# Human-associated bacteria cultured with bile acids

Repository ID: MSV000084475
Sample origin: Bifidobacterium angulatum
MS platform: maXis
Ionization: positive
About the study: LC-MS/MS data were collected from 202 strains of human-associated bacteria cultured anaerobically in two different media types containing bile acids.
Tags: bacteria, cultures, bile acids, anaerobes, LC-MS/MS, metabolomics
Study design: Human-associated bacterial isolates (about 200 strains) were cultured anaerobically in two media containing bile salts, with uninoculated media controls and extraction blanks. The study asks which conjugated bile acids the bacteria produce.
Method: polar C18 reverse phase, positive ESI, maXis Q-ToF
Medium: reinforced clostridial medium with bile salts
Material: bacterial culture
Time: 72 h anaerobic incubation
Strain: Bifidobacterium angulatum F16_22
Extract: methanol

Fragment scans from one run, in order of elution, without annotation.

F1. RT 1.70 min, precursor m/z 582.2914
81.0371	10%
106.0783	11%
112.0878	10%
114.0554	13%
129.1042	28%
143.0829	12%
155.0865	11%
171.0788	12%
175.1310	9%
187.1106	25%
188.1151	13%
197.1368	10%
226.1195	11%
244.1330	21%
248.0933	10%
268.1293	18%
286.1410	12%
297.1566	14%
318.0586	12%
357.1791	25%
358.1785	27%
366.3688	9%
396.1900	11%
397.1875	9%
414.2415	16%
421.2297	10%
426.4583	11%
447.5396	11%
454.2276	100%
455.2311	19%
456.2260	12%
469.2226	12%
493.4099	11%
497.2295	12%
511.2487	22%
582.2995	19%

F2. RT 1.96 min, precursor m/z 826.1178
188.0714	37%
189.0739	4%
205.0985	11%
206.1004	3%
622.0280	100%
623.0275	11%
624.0347	3%

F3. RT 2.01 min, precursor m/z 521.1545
86.0978	32%
110.0724	16%
114.0901	15%
130.0539	15%
143.0628	15%
146.0281	100%
147.0302	30%
147.0597	12%
164.1089	18%
173.1003	13%
173.1277	25%
194.1166	16%
195.1222	21%
212.1286	17%
217.0668	59%
227.0907	13%
230.1395	53%
231.1446	16%
241.0791	37%
245.0603	47%
245.1310	19%
250.9094	13%
259.0904	30%
261.1577	27%
277.1028	19%
298.1376	16%
331.1279	17%
374.1054	19%
422.6748	14%
435.2224	18%
438.2166	13%
444.2578	14%
465.2272	24%
468.2096	14%
501.2466	20%
519.2809	16%

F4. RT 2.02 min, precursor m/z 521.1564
129.1018	12%
146.0273	100%
147.0786	8%
148.0209	11%
148.0613	21%
173.0932	14%
186.1332	7%
188.0707	9%
195.1079	9%
199.0597	8%
201.0877	7%
211.0757	10%
212.1285	10%
217.0668	76%
218.0670	14%
219.0566	8%
230.1395	16%
231.0967	7%
241.0844	21%
244.1414	9%
244.1697	12%
245.0598	36%
245.1258	15%
259.0914	25%
260.0929	9%
261.1612	11%
279.0673	8%
309.1821	7%
311.1955	9%
329.1963	9%
435.2209	8%
436.2305	9%
442.9690	8%
449.2341	8%
465.2354	16%
514.2946	10%

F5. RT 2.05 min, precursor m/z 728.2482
130.0518	12%
133.0643	11%
147.0768	100%
188.0727	31%
201.1193	10%
216.1327	11%
259.0912	27%
262.1076	11%
263.1037	12%
277.1079	17%
321.0789	11%
331.1689	10%
355.1658	14%
374.0941	15%
375.0997	14%
391.0863	11%
421.1995	11%
436.2067	11%
444.2381	10%
521.1484	21%
548.2248	19%
561.2177	11%
562.5109	12%
590.2108	10%
607.2353	11%
613.1004	11%
630.2672	11%
665.3455	10%
670.7454	20%
671.2437	27%
679.2551	48%
679.7611	25%
698.2849	11%
699.3261	15%
726.4001	11%
728.2574	12%

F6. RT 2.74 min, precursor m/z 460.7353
86.0981	60%
101.0725	18%
110.0729	48%
118.0873	76%
120.0812	49%
169.1348	26%
180.1055	36%
183.1143	29%
197.1311	22%
207.1127	25%
217.1357	51%
218.1398	31%
221.1295	60%
223.1528	56%
227.1029	56%
229.1174	51%
234.1365	30%
245.1220	99%
246.1307	23%
249.1253	83%
250.1299	38%
251.1437	100%
261.1211	29%
269.1486	37%
279.1343	94%
280.1337	24%
287.1627	38%
297.1437	87%
315.1529	47%
316.1567	24%
342.1774	43%
344.1824	30%
346.1755	25%
403.6724	18%
427.2834	21%
455.2707	23%

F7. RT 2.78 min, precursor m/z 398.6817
120.0824	12%
171.0834	18%
175.1200	11%
227.0925	8%
229.1516	7%
239.1188	8%
243.0916	7%
253.0999	7%
258.0928	8%
259.0589	8%
262.1266	13%
268.1247	7%
271.1310	14%
275.1308	16%
284.1415	19%
285.1269	27%
294.1351	8%
317.1467	20%
318.1492	14%
326.1456	100%
327.1389	9%
327.6598	8%
340.1431	25%
349.1482	63%
350.1439	11%
359.6915	12%
389.6767	14%
398.6802	49%

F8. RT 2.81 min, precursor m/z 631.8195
86.0975	4%
116.0702	3%
120.0817	3%
133.0626	5%
136.0757	3%
183.1514	7%
213.0878	11%
217.1349	3%
230.1140	100%
231.1170	12%
233.1286	14%
233.1683	3%
244.1327	3%
252.1355	6%
261.1251	11%
337.2238	18%
338.2282	6%
341.1494	6%
343.1659	6%
344.1690	2%
353.1485	3%
365.2187	16%
366.2164	4%
371.1600	9%
372.1620	3%
376.1876	6%
379.1924	2%
389.1714	3%
399.2034	6%
400.2020	3%
581.3437	4%
585.2718	6%
609.3403	9%
610.3428	4%
615.2813	5%
616.2806	3%

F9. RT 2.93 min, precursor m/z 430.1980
84.0457	5%
86.0956	10%
102.0600	3%
120.0838	3%
123.1191	3%
153.9996	3%
188.0716	8%
195.0783	3%
199.1803	4%
205.0961	6%
227.1737	4%
235.1048	4%
254.1101	3%
260.1319	3%
261.1362	3%
270.1407	6%
287.1637	5%
296.1619	6%
310.1609	24%
310.6636	6%
311.1676	7%
316.1412	12%
317.1311	3%
326.1671	3%
330.1393	9%
365.6751	7%
366.1818	6%
378.1674	3%
380.6632	100%
381.1671	32%
381.6680	17%
389.6654	3%
407.1941	15%
424.1979	3%
427.1860	3%
430.1978	37%

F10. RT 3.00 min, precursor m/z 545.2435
86.0980	33%
110.0741	20%
155.0826	18%
169.1355	35%
197.1287	34%
199.1069	20%
211.1546	25%
212.1033	33%
229.1558	36%
244.1301	25%
245.1305	34%
258.1158	18%
263.1402	100%
264.1422	28%
298.1783	39%
309.1777	19%
360.1925	82%
361.1965	21%
373.2002	21%
398.2436	26%
407.6776	49%
446.6719	17%
448.6971	18%
449.1949	18%
452.6807	33%
453.1934	20%
461.6830	60%
462.1926	29%
464.2190	31%
464.7233	29%
465.0236	18%
470.2218	21%
471.1994	17%
503.2229	26%
518.2359	36%
518.7301	29%

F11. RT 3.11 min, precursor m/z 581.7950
84.0458	7%
120.0842	10%
129.1009	10%
155.0141	8%
159.0950	10%
169.1315	11%
171.1517	41%
172.1547	7%
173.1355	7%
199.1416	9%
245.1312	8%
368.6737	8%
396.2123	20%
396.7134	15%
433.1924	32%
433.6930	21%
434.6992	9%
458.7325	9%
467.7381	11%
482.7249	53%
483.2370	22%
486.6967	7%
509.2572	9%
509.7481	15%
523.2566	13%
523.7637	16%
524.2560	17%
532.2568	82%
532.7614	62%
533.2654	20%
533.7723	10%
534.7593	13%
573.2873	10%
573.7900	8%
574.2822	8%
581.7958	100%

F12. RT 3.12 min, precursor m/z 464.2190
86.0970	14%
91.0561	3%
116.0717	2%
136.0753	13%
141.1005	3%
143.0785	2%
164.0401	3%
235.1461	4%
241.1563	2%
244.1177	2%
251.1051	3%
279.1402	2%
281.0545	2%
286.1169	3%
297.1254	2%
303.9113	2%
307.0991	3%
316.1519	2%
358.1443	6%
359.1543	3%
392.1780	6%
407.1075	2%
407.1864	2%
407.6765	100%
408.1757	39%
408.6869	10%
409.1826	5%
411.1907	2%
424.2919	3%
433.2162	3%
441.7143	2%
442.2202	2%
448.2124	2%
452.1955	2%
464.2182	23%

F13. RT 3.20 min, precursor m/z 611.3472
84.0456	8%
86.0950	11%
110.0736	4%
116.0700	8%
120.0829	5%
129.1031	5%
136.0752	4%
169.1323	8%
183.1443	4%
197.1292	23%
201.1249	4%
209.0948	5%
217.1384	6%
229.1546	12%
242.1537	6%
245.1144	100%
246.1179	26%
247.1151	4%
295.1894	14%
295.6930	9%
296.1971	22%
297.2011	6%
314.1878	4%
342.1812	16%
355.1642	7%
395.2678	10%
427.2583	5%
428.2798	4%
455.2682	10%
456.2728	5%
502.6852	4%
555.3262	11%
565.3100	4%
583.3258	23%
584.3234	15%
608.2696	4%

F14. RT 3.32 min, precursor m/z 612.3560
86.0964	17%
102.0531	19%
118.0880	29%
120.0822	24%
121.0820	15%
169.1331	21%
171.1518	96%
189.0878	18%
195.1123	31%
197.1302	29%
199.1100	27%
199.1440	98%
200.1488	22%
212.1026	19%
227.1032	42%
229.1239	28%
245.1093	27%
247.1147	16%
261.1570	21%
298.2129	39%
311.1740	16%
314.1932	16%
342.1880	32%
344.1815	100%
345.1815	19%
358.2180	16%
359.2066	23%
384.2220	16%
427.2706	31%
444.1590	19%
455.2651	76%
472.2896	32%
473.3006	18%
583.3207	77%
584.3284	23%
585.3198	23%

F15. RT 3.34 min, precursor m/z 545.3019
87.0557	13%
110.0697	17%
116.0717	27%
132.1039	12%
136.0751	30%
173.1290	90%
183.1183	12%
198.0773	12%
201.1253	48%
209.1468	14%
215.1385	12%
217.1357	19%
229.1571	100%
230.1147	20%
233.1290	11%
244.9837	14%
245.1279	44%
246.1369	16%
255.1709	21%
269.1567	19%
284.1230	15%
300.1922	42%
342.1665	12%
383.2299	79%
384.2374	17%
385.2296	15%
399.2021	16%
436.2029	11%
437.0068	11%
448.7000	13%
454.2165	13%
463.2610	15%
481.2441	19%
522.6957	14%
530.3036	19%
531.3195	16%

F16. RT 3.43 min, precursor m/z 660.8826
86.0968	24%
101.0725	16%
110.0713	4%
120.0797	4%
169.1378	11%
183.1142	8%
197.1286	22%
199.1109	23%
217.1387	4%
227.1028	55%
228.1120	5%
229.1157	16%
242.1441	5%
247.1300	11%
251.1097	5%
295.1902	10%
296.1986	47%
297.2018	6%
327.1735	5%
342.1849	8%
344.1830	100%
345.1902	12%
368.7324	5%
395.2690	9%
427.2687	7%
454.2327	6%
455.2658	16%
456.2637	4%
472.2983	7%
486.2758	5%
490.3000	4%
492.3217	10%
555.3377	8%
583.3240	24%
584.3298	9%
637.3661	6%

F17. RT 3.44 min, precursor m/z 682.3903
86.0954	10%
101.0736	13%
129.1014	11%
171.1103	11%
171.1485	11%
173.1302	27%
178.0968	10%
195.1131	10%
229.1566	10%
263.1380	30%
268.1645	10%
270.1423	12%
296.1965	15%
322.1898	10%
360.1913	100%
361.1929	11%
363.0913	9%
381.2519	9%
383.2284	9%
391.2266	20%
395.2670	9%
425.2378	11%
453.2545	15%
496.2976	11%
519.3037	13%
538.7689	8%
540.2912	13%
543.6033	8%
550.2855	9%
550.3309	11%
576.7580	8%
638.3509	12%
639.3516	16%
644.0178	9%
653.3615	21%
679.3345	9%

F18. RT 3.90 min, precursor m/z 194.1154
84.9594	6%
98.9798	11%
100.9944	6%
107.0496	77%
107.9615	6%
108.0533	9%
108.9737	4%
115.9721	11%
124.0586	7%
133.0292	6%
133.0609	6%
134.0883	9%
135.0468	100%
136.0525	15%
136.9281	14%
137.0448	5%
146.8635	4%
147.0436	6%
149.0092	5%
154.0497	5%
154.0748	4%
169.0014	9%
176.0655	7%
194.1181	13%

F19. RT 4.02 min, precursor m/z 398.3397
116.9848	5%
119.0475	6%
132.9731	6%
136.0763	7%
136.9575	9%
137.0241	6%
143.0573	5%
182.0772	3%
184.0078	8%
209.0157	5%
221.0746	4%
221.1126	4%
222.0407	7%
260.8617	8%
264.9195	6%
274.8505	3%
278.9778	9%
288.9018	7%
294.9772	6%
304.3661	4%
304.9554	4%
311.1808	5%
316.9538	7%
318.8820	6%
322.1054	7%
329.1455	5%
341.1398	4%
346.1041	8%
349.7547	4%
360.8371	4%
398.3409	100%

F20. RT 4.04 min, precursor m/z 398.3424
95.0618	4%
107.0478	3%
115.9589	4%
121.0830	8%
132.0038	7%
133.9709	4%
144.9898	5%
149.0124	7%
156.9863	4%
160.0082	5%
185.9520	8%
185.9918	4%
186.9208	4%
192.0734	5%
199.0480	4%
200.8866	7%
217.9777	7%
231.0421	3%
235.1158	4%
235.9689	6%
254.9227	7%
269.9954	5%
270.1681	4%
272.8984	4%
286.8899	7%
287.1331	5%
291.9342	4%
297.9803	5%
305.2234	4%
318.9458	5%
338.9565	5%
346.0436	5%
350.1992	5%
353.1458	6%
354.9510	5%
398.3424	100%

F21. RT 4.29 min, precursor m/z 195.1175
84.9603	12%
98.9771	7%
99.0696	8%
107.0496	62%
107.9177	8%
120.0833	6%
125.0355	7%
131.0007	10%
131.9283	6%
135.0435	100%
136.0479	21%
137.0544	8%
141.1401	7%
150.1007	6%
150.8980	8%
153.0948	7%
153.1354	9%
154.0716	5%
154.9701	7%
168.9007	7%
190.9483	8%

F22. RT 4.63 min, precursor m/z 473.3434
91.0399	6%
97.0271	9%
99.9879	11%
158.9910	11%
162.9177	8%
203.0309	6%
218.1000	8%
223.0071	9%
239.8947	8%
239.9264	5%
240.0893	15%
245.1337	5%
260.9581	11%
273.0625	11%
276.9677	6%
287.1942	10%
300.1503	9%
322.8613	11%
333.0784	9%
338.8818	10%
342.8777	6%
346.8121	8%
349.8391	6%
355.0139	14%
368.8746	8%
380.8135	11%
380.8596	7%
390.8736	11%
401.0773	9%
403.9719	8%
405.0679	8%
407.1359	5%
420.2481	6%
433.2297	8%
435.9711	10%
473.3441	100%

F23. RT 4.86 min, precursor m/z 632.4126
245.1537	3%
337.2512	3%
355.2636	100%
356.2668	31%
357.2684	4%
373.2744	18%
374.2777	7%
410.2574	3%
419.2628	2%
429.2329	3%
431.2762	9%
432.2808	3%
447.2434	16%
448.2443	5%
465.2534	30%
466.2573	5%
483.2645	7%

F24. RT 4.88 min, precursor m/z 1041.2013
355.2627	27%
356.2674	6%
373.2749	61%
374.2794	18%
391.2845	4%
392.2913	2%
437.2726	3%
605.4006	2%
614.4030	4%
614.9080	3%
623.4074	14%
623.9087	13%
624.4101	3%
624.8991	3%
632.4127	100%
632.9150	71%
633.4159	35%
633.9159	12%
634.4188	3%
634.9146	3%
799.5768	5%
800.5784	4%
817.5814	25%
818.5865	15%
819.5923	4%
836.5572	6%
837.0594	9%
837.5522	8%
855.5316	71%
856.5335	30%
857.5342	13%
858.5299	2%

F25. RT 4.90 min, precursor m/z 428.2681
119.0865	2%
133.1018	2%
145.1007	3%
147.1158	3%
159.1191	3%
161.1318	2%
199.1499	4%
213.1667	5%
221.1525	2%
227.1459	2%
227.1830	2%
241.1965	2%
245.1552	5%
247.1717	2%
255.2114	3%
259.1706	2%
261.1879	4%
273.1877	2%
337.2532	4%
338.2554	2%
355.2639	100%
356.2667	30%
357.2708	2%
373.2738	3%
393.2022	3%
411.2220	5%

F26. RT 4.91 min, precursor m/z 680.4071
167.1125	4%
242.1967	3%
319.2382	4%
337.2499	3%
355.2655	100%
356.2682	19%
357.2674	4%
373.2739	46%
374.2754	11%
401.7585	3%
402.2453	4%
410.7599	4%
428.2615	8%
428.7664	4%
431.2809	7%
432.2632	3%
437.2709	9%
447.2404	5%
455.2425	3%
456.7462	3%
465.2551	15%
466.2578	4%
484.1830	3%
541.1526	3%
559.9720	3%
608.8596	3%
614.8932	3%
616.3577	3%
623.4025	7%
623.9095	8%
632.4132	12%
632.9117	8%
633.4102	5%
642.3951	7%
651.3829	6%
651.8780	4%

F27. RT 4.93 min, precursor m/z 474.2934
107.0842	6%
147.1167	3%
167.1123	3%
199.1559	4%
209.1458	3%
245.1543	6%
247.1762	3%
269.1116	3%
270.1597	3%
280.0220	4%
319.2422	6%
320.2753	3%
337.2517	5%
355.2640	100%
356.2603	14%
373.2740	7%
392.7550	3%
404.2582	3%
413.1559	3%
420.7251	3%
422.2449	3%
428.7011	4%
429.2308	5%
430.2471	4%
431.2775	77%
432.2840	16%
433.2893	9%
435.2520	4%
438.2492	3%
447.2458	35%
448.2537	13%
455.8892	3%
464.7436	3%
465.2549	63%
466.2541	10%
471.2840	3%

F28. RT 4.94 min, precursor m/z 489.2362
80.9474	39%
82.9470	18%
169.0999	9%
200.1564	10%
208.0756	10%
224.9399	10%
239.1844	11%
246.9950	13%
264.1256	10%
307.1664	9%
326.9869	10%
339.1562	10%
362.1753	9%
393.2108	19%
399.2242	9%
411.2263	23%
412.2212	8%
426.5201	9%
429.2200	21%
430.2347	9%
431.2735	25%
433.2498	32%
435.2452	9%
445.0670	10%
447.2406	100%
447.7458	18%
448.2451	22%
449.2751	10%
451.2342	8%
453.2079	8%
453.2600	37%
454.2629	36%
454.7228	10%
455.2555	21%
465.2518	91%
483.2737	34%

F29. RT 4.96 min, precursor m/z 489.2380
80.9467	25%
149.1362	11%
158.9664	12%
193.0371	10%
220.9393	13%
221.1175	10%
225.1341	9%
299.1220	12%
299.1967	9%
319.8997	9%
320.8781	12%
344.0302	12%
355.2626	18%
371.1399	10%
382.0759	11%
384.8897	11%
402.2077	11%
411.2177	11%
411.9857	11%
431.1488	11%
431.2799	26%
447.2427	100%
447.7324	10%
448.2369	17%
451.5254	17%
453.2643	48%
454.2603	29%
456.2534	18%
465.2559	84%
466.2520	23%
467.2538	14%
468.2527	9%
470.2611	9%
478.7267	10%
483.2652	19%
487.2615	10%

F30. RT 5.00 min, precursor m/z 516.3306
135.0290	8%
136.0733	6%
142.0488	12%
164.9846	9%
183.0295	8%
184.0759	12%
212.9301	9%
217.1620	9%
225.9581	12%
236.9245	15%
265.0114	10%
306.8795	8%
329.8541	8%
344.0589	11%
348.8734	11%
358.8174	6%
363.0294	11%
375.9642	8%
378.0186	15%
386.3089	11%
390.9249	8%
397.2633	10%
412.8233	7%
416.4928	8%
431.2769	9%
436.3125	6%
449.9543	8%
454.3255	11%
467.0433	7%
472.3418	14%
495.2125	7%
499.3327	14%
501.1122	10%
501.7443	7%
516.3331	100%

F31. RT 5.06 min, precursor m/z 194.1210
93.0728	10%
98.0587	5%
107.0494	42%
112.0280	7%
112.9646	7%
119.1497	9%
121.0541	8%
133.0659	10%
135.0449	100%
136.0463	9%
139.0231	7%
139.1266	6%
154.9454	10%
170.9009	6%
188.9222	6%

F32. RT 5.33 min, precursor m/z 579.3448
90.9791	37%
103.9786	39%
121.0999	34%
150.9649	22%
157.0160	43%
158.9667	30%
211.1454	55%
213.9752	41%
216.9594	49%
229.0882	32%
254.8854	29%
266.0699	47%
267.1392	39%
270.9933	27%
301.0314	34%
304.9157	38%
306.9011	28%
327.8990	34%
329.0154	23%
332.8497	43%
349.1984	34%
360.8687	24%
360.8848	28%
364.8449	28%
413.2684	100%
415.0574	42%
431.2730	34%
436.8402	35%
464.9177	23%
468.8363	31%
472.0506	34%
489.9491	37%
493.4925	33%
518.8685	22%
560.3220	29%
579.3517	90%

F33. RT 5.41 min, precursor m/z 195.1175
76.9287	6%
83.0641	13%
91.0561	17%
107.0508	59%
108.0687	10%
135.0439	100%
136.0505	7%
150.0528	10%
162.0828	11%
171.0047	8%
177.1100	7%
181.1387	12%
185.0771	8%
189.9604	5%

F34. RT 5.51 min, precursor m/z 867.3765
90.9792	6%
230.1211	5%
259.0462	5%
286.8737	5%
292.9375	4%
297.0573	5%
304.8702	5%
312.1567	5%
393.8935	6%
433.9685	4%
437.1969	5%
438.1931	4%
449.0879	4%
453.0821	4%
453.1671	100%
453.2777	4%
453.8179	4%
454.1693	39%
455.1654	15%
517.1681	4%
520.8536	4%
528.7927	5%
537.8307	4%
572.0046	6%
578.8104	4%
632.9938	5%
666.7781	4%
686.1912	4%
707.8191	4%
764.7055	4%
784.8925	4%
813.4842	6%
824.8982	4%
827.1079	5%
840.7263	4%
851.6952	7%

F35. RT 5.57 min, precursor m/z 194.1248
82.9326	7%
90.9049	7%
98.0613	17%
105.0476	4%
107.0496	49%
132.9060	8%
133.0675	6%
135.0446	100%
136.0464	13%
154.0747	9%
170.9151	6%

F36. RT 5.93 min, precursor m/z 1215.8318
431.2553	5%
437.2638	4%
823.5386	100%
824.5416	48%
825.5468	13%
826.5479	3%
827.5374	2%
829.5538	8%
830.5624	2%

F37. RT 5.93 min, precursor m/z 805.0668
357.2797	4%
415.2825	100%
416.2856	23%
417.2885	2%
433.2932	16%
434.2962	4%
608.4191	3%
608.9225	2%

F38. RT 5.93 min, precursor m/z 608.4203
135.1169	2%
195.1388	3%
215.1772	2%
221.1532	3%
247.1686	4%
321.2577	3%
339.2683	7%
357.2799	100%
358.2831	25%
359.2831	3%
394.2629	3%
403.2671	4%
403.7673	2%
412.2752	6%
412.7744	3%
413.2382	2%
421.2800	3%
431.2471	17%
432.2484	3%
449.2574	21%
450.2617	4%
467.2706	9%
468.2724	2%
590.9145	2%

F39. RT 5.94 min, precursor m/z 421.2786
81.0705	22%
123.1195	9%
137.1243	13%
175.1177	11%
187.1548	10%
193.1219	9%
193.1466	12%
215.1784	20%
217.0710	15%
217.1859	18%
221.1543	14%
233.1552	11%
245.2213	11%
247.1717	11%
249.1521	9%
261.1895	9%
301.0936	13%
303.2307	11%
307.0999	9%
309.1469	15%
316.2564	10%
321.2700	14%
331.1171	11%
332.1735	12%
339.2711	16%
346.1459	12%
357.2803	100%
358.2873	18%
359.2865	17%
380.2733	11%
383.1891	10%
401.2462	10%
410.1868	13%
411.1833	10%
412.2103	16%
419.2768	9%

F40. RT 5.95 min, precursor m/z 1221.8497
357.2758	2%
437.2630	67%
438.2675	14%
757.5172	4%
823.5398	10%
824.5389	24%
825.5412	23%
826.5533	6%
827.5293	6%
828.5459	5%
829.5557	100%
830.5594	58%
831.5643	14%
832.5576	2%
